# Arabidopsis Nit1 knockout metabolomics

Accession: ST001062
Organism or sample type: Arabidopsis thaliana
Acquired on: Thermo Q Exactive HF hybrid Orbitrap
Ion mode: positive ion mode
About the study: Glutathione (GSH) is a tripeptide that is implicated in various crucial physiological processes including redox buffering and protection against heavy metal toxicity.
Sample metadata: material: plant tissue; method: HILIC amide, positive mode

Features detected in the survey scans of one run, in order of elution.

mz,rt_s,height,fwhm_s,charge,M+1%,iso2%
296.0661,508,3.9e6,5,-,-,-
263.2499,508,3.0e6,4,-,-,-
64.7769,508,2.2e6,5,-,-,-
144.9208,508,1.7e6,6,-,-,-
125.0004,509,5.7e6,4,-,-,-
184.0735,509,4.4e6,6,-,-,-
259.2538,509,4.0e6,3,-,-,-
256.9744,509,3.7e6,3,-,-,-
253.1206,509,2.6e6,5,-,-,-
64.7780,509,1.5e6,4,-,-,-
293.1461,509,4.5e6,4,-,-,-
146.5871,509,3.0e6,2,-,-,-
169.0585,509,2.8e6,5,-,-,-
147.5677,509,2.6e6,2,-,-,-
393.1273,510,9.2e6,2,-,-,-
98.9844,510,2.9e6,3,-,-,-
129.0659,510,2.0e6,8,-,-,-
151.1015,510,1.7e6,2,-,-,-
135.0814,510,6.0e6,7,-,-,-
149.2793,510,2.2e6,5,-,-,-
144.9226,510,2.1e6,3,-,-,-
146.5880,510,1.9e6,5,-,-,-
192.0504,511,1.4e6,2,-,-,-
147.0897,511,2.1e6,4,-,-,-
258.1402,511,2.1e6,2,-,-,-
356.1190,512,3.8e6,2,-,-,-
177.0397,512,2.6e6,2,-,-,-
485.1619,512,2.2e6,3,-,-,-
316.1872,512,1.6e6,3,-,-,-
233.0772,512,1.2e6,2,-,-,-
344.0914,512,9.1e6,4,1,12,-
130.0448,512,4.0e6,8,-,-,-
278.1170,512,5.7e6,2,-,-,-
171.0766,512,4.3e6,2,-,-,-
130.0236,512,1.4e6,7,-,-,-
98.9845,512,1.1e6,2,-,-,-
258.2175,513,2.4e6,3,-,-,-
212.1759,513,8.6e6,3,-,-,-
323.1313,513,4.0e6,4,-,-,-
117.0296,513,3.9e6,3,-,-,-
353.1169,513,1.6e6,3,-,-,-
149.2811,513,1.3e6,6,-,-,-
178.0590,513,1.3e6,3,-,-,-
266.1238,514,6.4e6,4,-,-,-
83.0605,514,2.0e6,5,-,-,-
448.1663,514,1.7e6,3,-,-,-
243.0977,514,1.5e6,3,-,-,-
230.1866,514,1.4e6,3,-,-,-
261.1084,514,1.4e6,4,-,-,-
251.1063,514,1.3e6,3,-,-,-
444.1354,514,1.3e6,3,-,-,-
235.0929,514,1.1e6,2,-,-,-
100.0758,514,6.5e6,4,-,-,-
346.1251,514,2.0e6,3,-,-,-
133.0607,515,2.8e6,1,-,-,-
457.1123,515,2.2e6,5,-,-,-
375.0988,515,1.3e6,3,-,-,-
265.1033,515,4.6e6,4,-,-,-
244.1295,515,3.3e6,3,-,-,-
215.0179,515,2.3e6,6,-,-,-
328.1258,515,2.1e6,4,-,-,-
152.0918,515,1.3e6,3,-,-,-
221.1135,515,1.2e6,3,-,-,-
172.0718,515,1.1e6,3,-,-,-
198.0892,515,7.3e6,11,-,-,-
231.1454,515,5.0e6,3,-,-,-
286.2129,515,2.4e6,2,-,-,-
118.0652,515,1.9e6,18,-,-,-
256.1297,515,1.6e6,6,-,-,-
142.0977,515,1.6e6,3,-,-,-
294.1660,515,1.3e6,4,-,-,-
288.1416,515,1.3e6,3,-,-,-
287.1353,515,1.1e6,2,-,-,-
199.1889,515,1.1e6,6,-,-,-
100.0758,516,7.8e6,7,-,-,-
439.1319,516,1.6e6,3,-,-,-
199.0440,516,3.1e6,6,-,-,-
230.1139,516,2.3e6,3,-,-,-
242.1867,516,2.0e6,3,-,-,-
309.1158,517,3.0e6,3,-,-,-
138.5964,517,2.9e6,2,-,-,-
276.1856,517,2.6e6,2,-,-,-
274.0937,517,1.2e6,3,-,-,-
150.0762,518,8.7e6,5,-,-,-
74.0237,518,8.0e6,3,-,-,-
155.0427,518,6.3e6,3,-,-,-
70.0289,518,5.3e6,3,-,-,-
98.0238,518,4.0e6,3,-,-,-
250.0746,518,3.0e6,5,-,-,-
144.0657,518,2.1e6,12,-,-,-
131.2064,518,1.6e6,1,-,-,-
157.0609,518,1.6e6,2,-,-,-
381.0797,518,1.4e6,6,-,-,-
146.1652,518,1.3e6,4,-,-,-
175.1192,518,1.2e6,4,-,-,-
171.0168,518,5.4e6,3,-,-,-
499.1353,518,4.4e6,3,1,29,-
475.1777,518,3.3e6,4,1,11,-
365.1059,518,2.0e6,6,-,-,-
360.1399,518,1.9e6,2,-,-,-
129.0547,518,1.4e6,4,-,-,-
131.2049,518,1.0e6,4,-,-,-
385.1293,519,6.8e6,3,1,19,-
240.0902,519,3.0e6,4,-,-,-
268.0851,519,2.8e6,5,-,-,-
163.0714,519,1.4e6,2,-,-,-
280.1142,520,1.1e6,3,-,-,-
133.0683,520,5.6e6,3,-,-,-
85.0285,520,3.2e6,3,-,-,-
145.8839,520,2.6e6,3,-,-,-
150.2858,520,2.4e6,2,-,-,-
153.0919,520,2.0e6,3,-,-,-
150.0730,520,1.5e6,3,-,-,-
105.0739,520,1.4e6,3,-,-,-
163.0796,520,1.3e6,7,-,-,-
361.1832,520,1.2e6,3,-,-,-
149.0577,521,7.5e6,3,-,-,-
131.0341,521,4.6e6,3,-,-,-
279.1013,521,2.9e6,3,-,-,-
87.0633,521,2.1e6,3,-,-,-
131.0472,521,1.9e6,3,-,-,-
490.1767,521,1.7e6,2,-,-,-
293.1170,521,1.6e6,3,-,-,-
352.1179,521,1.3e6,2,-,-,-
218.1138,521,4.6e6,3,-,-,-
171.0764,521,3.0e6,4,-,-,-
147.5658,521,2.7e6,3,-,-,-
148.5582,521,2.4e6,2,-,-,-
425.2033,521,1.6e6,3,-,-,-
71.5215,521,1.1e6,3,-,-,-
180.0868,522,9.0e6,9,1,4,-
368.7339,522,2.3e6,3,-,-,-
217.1297,522,1.7e6,3,-,-,-
214.1664,522,6.1e6,4,1,9,-
172.1446,522,4.3e6,2,-,-,-
201.1599,522,3.0e6,2,-,-,-
293.1346,522,1.8e6,2,-,-,-
116.0707,523,7.7e6,6,-,-,-
177.1002,523,5.7e6,4,-,-,-
74.0965,523,2.4e6,18,-,-,-
133.0972,523,2.3e6,4,-,-,-
160.0740,523,1.6e6,4,-,-,-
218.0663,523,1.5e6,3,-,-,-
130.0976,523,1.5e6,4,-,-,-
280.0853,523,6.3e6,3,1,10,-
185.1650,523,1.5e6,2,-,-,-
158.0926,523,1.3e6,4,-,-,-
100.0758,523,7.5e6,2,-,-,-
214.0592,523,6.0e6,4,1,9,-
198.0851,523,5.2e6,4,-,-,-
321.1772,523,4.8e6,4,1,13,-
70.0652,523,4.5e6,4,-,-,-
115.0867,523,3.3e6,4,-,-,-
114.0551,523,2.9e6,4,-,-,-
441.1555,523,1.6e6,3,-,-,-
250.0924,523,1.6e6,6,-,-,-
142.0977,523,1.6e6,4,-,-,-
373.1809,523,1.3e6,2,-,-,-
232.2022,524,5.4e6,2,1,11,-
98.0602,524,1.2e6,7,-,-,-
280.1438,524,3.1e6,3,2,34,-
261.1560,524,1.1e6,3,-,-,-
291.1302,525,5.3e6,3,1,12,-
315.1012,525,2.4e6,4,1,18,-
456.1629,525,1.7e6,2,-,-,-
159.0692,525,1.4e6,3,-,-,-
275.1715,525,1.0e6,3,-,-,-
171.1493,525,6.6e6,2,1,8,-
301.1696,525,4.7e6,4,1,14,-
391.1593,525,2.0e6,3,-,-,-
72.0809,525,1.2e6,5,-,-,-
230.1139,525,1.1e6,3,-,-,-
189.1732,525,2.6e6,2,-,-,-
202.1665,525,2.6e6,3,-,-,-
431.1195,526,3.1e6,3,1,10,-
198.0972,526,2.0e6,6,-,-,-
244.2023,526,2.5e6,3,-,-,-
198.0528,526,1.8e6,3,-,-,-
277.1398,527,6.4e6,3,1,13,-
234.0975,527,6.1e6,3,1,11,-
264.1081,527,5.0e6,9,1,14,-
277.1873,527,5.0e6,2,1,9,-
344.1390,527,3.1e6,2,-,-,-
118.0864,527,2.6e6,8,-,-,-
124.0871,527,2.5e6,4,-,-,-
337.1608,527,2.4e6,4,-,-,-
246.0611,527,2.3e6,5,-,-,-
291.1190,527,1.9e6,3,-,-,-
202.1262,527,1.8e6,18,-,-,-
256.1295,527,1.6e6,7,-,-,-
238.0923,527,1.5e6,7,-,-,-
322.1070,527,1.5e6,2,-,-,-
238.0452,527,1.5e6,4,-,-,-
425.1163,527,1.4e6,2,-,-,-
279.1686,527,1.4e6,2,-,-,-
308.1455,527,1.2e6,2,-,-,-
129.0370,527,1.1e6,4,-,-,-
254.0192,527,1.1e6,4,-,-,-
389.1560,527,1.0e6,2,-,-,-
221.1134,527,7.7e6,2,1,10,-
280.1030,527,7.3e6,2,1,13,-
296.1344,527,2.2e6,8,-,-,-
230.1866,527,1.8e6,2,-,-,-
333.1771,527,1.6e6,1,-,-,-
428.0981,527,1.3e6,2,-,-,-
262.0924,527,1.1e6,1,-,-,-
321.1295,527,1.3e6,2,-,-,-
204.1477,527,1.2e6,2,-,-,-
115.1059,528,7.7e6,1,-,-,-
360.1504,529,4.3e6,12,-,-,-
615.2416,529,3.8e6,2,1,33,-
476.3072,529,2.1e6,2,-,-,-
288.1292,529,1.2e6,4,-,-,-
130.7168,529,4.1e6,4,-,-,-
131.5426,529,4.1e6,6,-,-,-
286.1137,529,1.6e6,2,-,-,-
115.0996,529,2.9e6,4,-,-,-
524.5353,529,2.7e6,2,-,-,-
189.1731,529,2.0e6,3,-,-,-
248.2082,529,1.4e6,4,-,-,-
178.0356,530,8.4e6,3,-,-,-
129.3135,530,4.7e6,4,-,-,-
132.9830,530,4.5e6,5,-,-,-
129.8769,530,1.3e6,2,-,-,-
97.0761,530,5.2e6,5,-,-,-
261.2513,530,2.4e6,5,-,-,-
577.4689,530,1.7e6,2,-,-,-
173.0211,530,3.9e6,4,-,-,-
232.1197,530,1.5e6,10,-,-,-
433.2648,531,2.0e6,3,-,-,-
162.0762,531,6.1e6,7,-,-,-
131.1006,531,6.0e6,3,-,-,-
333.2723,531,3.1e6,3,-,-,-
98.9843,531,2.7e6,3,-,-,-
297.2278,531,2.4e6,5,-,-,-
130.7184,533,2.8e6,4,-,-,-
217.0821,533,1.5e6,4,-,-,-
114.1074,533,1.1e6,3,-,-,-
348.0707,533,6.0e6,4,1,6,-
180.0868,533,5.6e6,6,-,-,-
228.1710,533,1.4e6,3,-,-,-
146.1653,533,1.3e6,11,-,-,-
98.0602,533,1.3e6,11,-,-,-
74.0965,534,2.4e6,14,-,-,-
233.1611,534,2.0e6,4,-,-,-
88.0758,535,6.2e6,30,-,-,-
289.1510,535,5.7e6,2,1,10,-
287.1353,535,1.4e6,3,-,-,-
336.0964,535,1.2e6,3,-,-,-
170.0926,535,5.0e6,4,-,-,-
106.0500,535,4.7e6,3,-,-,-
301.1146,535,4.2e6,2,1,13,-
151.6256,535,2.1e6,4,2,23,-
232.2023,535,1.8e6,4,-,-,-
172.0718,535,1.6e6,3,-,-,-
277.1872,535,1.1e6,3,-,-,-
161.1398,536,7.8e6,3,1,7,-
252.1080,536,3.5e6,4,1,11,-
282.1185,536,2.2e6,4,-,-,-
176.1031,536,1.9e6,5,-,-,-
296.1343,536,1.5e6,3,-,-,-
256.1295,536,1.4e6,7,-,-,-
198.0890,536,1.3e6,8,-,-,-
234.0976,536,1.0e6,4,-,-,-
258.1104,536,8.3e6,7,1,9,-
353.1558,536,3.2e6,5,1,17,-
204.1477,536,2.0e6,3,-,-,-
330.0734,536,1.5e6,3,-,-,-
244.2023,536,1.4e6,3,-,-,-
615.1756,536,1.5e6,3,1,25,-
77.0211,536,1.2e6,3,-,-,-
168.9898,537,2.3e6,4,-,-,-
286.1135,537,2.9e6,3,-,-,-
118.0864,537,2.6e6,17,-,-,-
288.0653,537,1.7e6,3,-,-,-
338.1087,537,1.3e6,3,-,-,-
130.0501,538,8.5e6,9,1,6,19
291.1190,538,7.7e6,6,1,12,-
251.0699,538,4.5e6,2,-,-,-
273.1084,538,2.9e6,6,1,12,-
187.1443,538,2.6e6,3,1,11,-
77.2806,538,2.2e6,6,-,-,-
100.0758,538,8.0e6,7,-,-,-
170.0578,538,6.9e6,4,1,5,-
174.1603,538,6.9e6,4,1,9,-
205.0822,538,6.4e6,4,1,7,-
231.0979,538,5.4e6,3,1,12,-
325.0435,538,2.9e6,4,-,-,-
156.0421,538,2.1e6,5,-,-,-
141.0005,539,1.9e6,13,-,-,-
171.1494,539,1.4e6,4,-,-,-
353.1241,540,5.1e6,5,1,10,-
339.1085,540,3.6e6,5,1,7,-
116.0707,540,2.8e6,15,-,-,-
184.1168,540,1.0e6,2,-,-,-
746.2349,540,1.0e6,3,-,-,-
289.1511,540,3.8e6,3,1,12,-
258.1452,540,3.7e6,3,-,-,-
61.0219,540,1.4e6,3,-,-,-
427.1595,540,1.2e6,3,-,-,-
184.0585,541,1.8e6,4,-,-,-
187.0712,541,2.5e6,3,-,-,-
188.1507,542,5.6e6,3,-,-,-
222.0294,542,2.5e6,3,-,-,-
193.1318,542,8.0e6,5,2,20,-
206.0553,542,2.5e6,5,-,-,-
199.1316,542,1.5e6,4,-,-,-
206.1522,543,8.3e6,4,2,33,-
550.2060,543,6.8e6,2,1,17,-
492.1958,543,6.6e6,3,1,17,-
91.7829,543,3.1e6,3,-,-,-
187.1614,543,2.0e6,4,-,-,-
91.7848,543,1.9e6,3,-,-,-
181.0598,543,1.8e6,4,-,-,-
402.2369,543,1.3e6,2,-,-,-
233.1611,543,6.2e6,2,1,14,-
184.7601,543,1.4e6,5,-,-,-
219.1706,543,7.1e6,2,-,-,-
104.1071,543,1.8e6,4,-,-,-
183.3908,543,1.3e6,3,-,-,-
185.0708,544,6.5e6,5,-,-,-
124.9999,544,6.0e6,4,-,-,-
86.0965,544,3.0e6,4,-,-,-
119.0532,544,2.5e6,3,-,-,-
304.1508,544,2.2e6,3,-,-,-
187.1648,544,1.3e6,6,-,-,-
91.0583,544,3.8e6,3,-,-,-
183.3871,544,3.0e6,3,-,-,-
184.7636,544,2.8e6,4,-,-,-
181.0621,544,2.0e6,2,-,-,-
70.0289,544,1.3e6,3,-,-,-
136.0574,544,2.7e6,3,-,-,-
261.0543,545,2.5e6,4,-,-,-
219.0978,545,2.4e6,15,-,-,-
77.2806,545,7.4e6,6,-,-,-
77.2820,545,4.5e6,6,-,-,-
323.1089,545,2.3e6,3,-,-,-
312.1376,545,1.8e6,4,-,-,-
310.6316,545,1.4e6,2,-,-,-
282.1185,545,1.2e6,4,-,-,-
307.6378,545,1.2e6,2,-,-,-
238.0382,546,7.5e6,5,1,12,-
162.0762,546,3.3e6,2,-,-,-
180.0868,546,2.9e6,3,-,-,-
129.3131,546,1.0e6,1,-,-,-
132.9836,546,1.0e6,2,-,-,-
72.0809,546,6.6e6,2,-,-,-
60.0559,546,2.9e6,2,-,-,-
66.0684,546,2.6e6,3,-,-,-
260.1973,546,2.4e6,2,-,-,-
97.0762,546,1.6e6,2,-,-,-
225.0871,546,1.5e6,5,-,-,-
130.0501,547,7.6e6,2,-,-,-
100.0758,547,6.7e6,6,-,-,-
300.1195,547,4.9e6,3,1,15,-
309.1463,547,3.2e6,5,-,-,-
359.2282,547,2.6e6,2,-,-,-
163.0714,547,2.2e6,2,-,-,-
172.1207,547,5.2e6,2,2,19,-
343.2342,547,3.9e6,2,-,-,-
142.0265,548,5.4e6,7,-,-,-
174.1603,548,1.0e6,2,-,-,-
98.9843,548,9.0e6,5,-,-,-
130.0500,548,7.2e6,3,-,-,-
337.1610,548,1.6e6,6,-,-,-
190.1319,549,1.0e6,2,-,-,-
130.0864,549,9.1e6,2,-,-,-
252.1079,549,4.5e6,2,-,-,-
342.1400,549,3.4e6,4,1,15,23
360.1505,549,2.8e6,4,-,-,-
270.1005,549,1.5e6,2,-,-,-
188.1507,549,1.4e6,2,-,-,-
321.1295,550,6.6e6,2,1,14,-
128.0706,550,5.4e6,1,1,5,-
276.1193,550,3.1e6,3,-,-,-
129.0370,550,1.1e6,17,-,-,-
190.1574,550,5.6e6,3,-,-,-
84.0808,550,3.0e6,3,-,-,-
184.0280,550,1.9e6,3,-,-,-
233.1610,550,1.8e6,4,-,-,-
133.0609,550,1.8e6,12,-,-,-
188.4469,550,1.3e6,2,-,-,-
189.8768,550,1.2e6,2,-,-,-
220.0818,551,9.0e6,8,1,8,-
128.0707,551,7.0e6,2,1,4,-
238.0923,551,6.1e6,10,-,-,-
259.0928,551,6.1e6,9,1,12,-
266.0874,551,2.1e6,3,-,-,-
274.0923,551,1.2e6,9,-,-,-
395.1301,551,1.1e6,4,-,-,-
232.0817,551,1.7e6,7,-,-,-
100.0758,552,7.4e6,3,-,-,-
124.0961,552,1.8e6,3,-,-,-
244.1659,552,1.5e6,3,-,-,-
434.1873,552,4.2e6,3,1,17,3
417.1608,552,1.5e6,3,-,-,-
255.1078,553,1.1e6,3,-,-,-
256.0853,553,6.2e6,2,1,8,-
177.0872,554,2.3e6,5,-,-,-
256.1295,554,1.6e6,19,-,-,-
